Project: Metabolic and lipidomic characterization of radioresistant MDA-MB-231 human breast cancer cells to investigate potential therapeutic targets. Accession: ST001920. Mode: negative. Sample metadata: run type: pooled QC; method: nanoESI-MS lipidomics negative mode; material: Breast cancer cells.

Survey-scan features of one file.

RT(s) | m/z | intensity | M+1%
63 | 1083.6 | 6.2e2 | -
63 | 872.4 | 6.1e2 | -
63 | 776.2 | 6.1e2 | -
63 | 483.2 | 6.1e2 | -
63 | 648.1 | 6.0e2 | -
63 | 549.1 | 6.0e2 | -
63 | 899.6 | 6.0e2 | -
63 | 661.1 | 6.0e2 | -
63 | 1012.9 | 5.9e2 | -
63 | 804.3 | 5.9e2 | 37
63 | 624.7 | 5.9e2 | -
63 | 569.8 | 5.9e2 | -
63 | 653.9 | 5.9e2 | -
63 | 598.4 | 5.9e2 | -
63 | 659.0 | 5.8e2 | -
63 | 648.4 | 5.8e2 | -
63 | 657.6 | 5.7e2 | -
63 | 549.4 | 5.7e2 | -
63 | 773.7 | 5.7e2 | 60
63 | 639.4 | 5.7e2 | -
63 | 1080.5 | 5.6e2 | -
63 | 575.8 | 5.5e2 | -
63 | 771.4 | 5.5e2 | -
63 | 629.1 | 5.5e2 | -
63 | 1054.7 | 5.5e2 | -
63 | 621.0 | 5.4e2 | -
63 | 601.5 | 5.4e2 | -
63 | 1084.9 | 5.4e2 | -
63 | 619.0 | 5.4e2 | -
63 | 599.6 | 5.3e2 | -
63 | 1062.0 | 5.3e2 | -
63 | 622.2 | 5.3e2 | 46
63 | 523.1 | 5.3e2 | -
63 | 772.2 | 5.2e2 | -
63 | 861.3 | 5.2e2 | -
63 | 1060.2 | 5.2e2 | -
63 | 787.4 | 1.9e3 | -
63 | 760.8 | 7.1e2 | -
63 | 612.4 | 6.1e2 | -
63 | 630.6 | 4.7e2 | -
